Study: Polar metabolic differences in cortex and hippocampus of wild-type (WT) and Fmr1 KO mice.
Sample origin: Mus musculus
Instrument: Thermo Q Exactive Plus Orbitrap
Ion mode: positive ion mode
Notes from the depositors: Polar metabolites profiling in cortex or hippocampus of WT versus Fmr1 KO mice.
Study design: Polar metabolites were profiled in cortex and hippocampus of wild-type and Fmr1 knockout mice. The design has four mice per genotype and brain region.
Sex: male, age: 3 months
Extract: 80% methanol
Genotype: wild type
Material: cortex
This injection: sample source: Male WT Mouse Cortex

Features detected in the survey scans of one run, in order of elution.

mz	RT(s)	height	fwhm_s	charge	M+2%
252.109	205	1.4e5	33	-	-
222.116	205	5.5e4	26	-	-
180.067	205	4.3e4	17	-	-
136.084	205	3.8e4	13	-	-
176.038	206	3.9e5	35	-	-
369.151	206	1.4e5	38	-	-
170.118	206	8.3e4	30	-	-
256.300	206	5.3e4	33	-	-
156.077	206	3.9e4	22	-	-
930.982	206	3.8e4	12	-	-
147.076	208	3.7e5	28	-	-
87.056	208	4.6e4	29	-	-
338.341	209	8.5e4	41	-	-
130.050	211	1.2e5	30	-	-
212.087	211	7.7e4	23	-	-
245.165	211	5.0e4	23	-	-
316.186	211	4.6e4	19	-	-
124.112	211	4.0e4	28	-	-
114.092	212	5.8e5	20	1	-
549.543	212	1.1e5	9	-	-
120.056	212	9.1e4	20	-	-
663.452	212	5.3e4	39	-	-
187.107	212	3.5e4	16	-	-
279.093	214	5.9e5	7	1	-
172.112	214	5.5e5	7	-	-
105.954	214	4.3e5	9	-	-
294.145	214	3.4e5	52	1	-
264.268	214	2.8e5	9	-	-
168.069	214	2.6e5	9	-	-
278.038	214	2.5e5	9	-	-
233.149	214	2.0e5	53	-	-
127.123	214	2.0e5	7	-	-
198.128	214	2.0e5	7	-	-
143.118	214	1.8e5	7	-	-
409.271	214	1.3e5	9	-	-
236.028	214	1.2e5	6	-	-
280.036	214	1.2e5	12	-	-
423.130	214	1.1e5	23	-	-
290.074	214	1.1e5	9	-	-
182.190	214	1.0e5	9	-	-
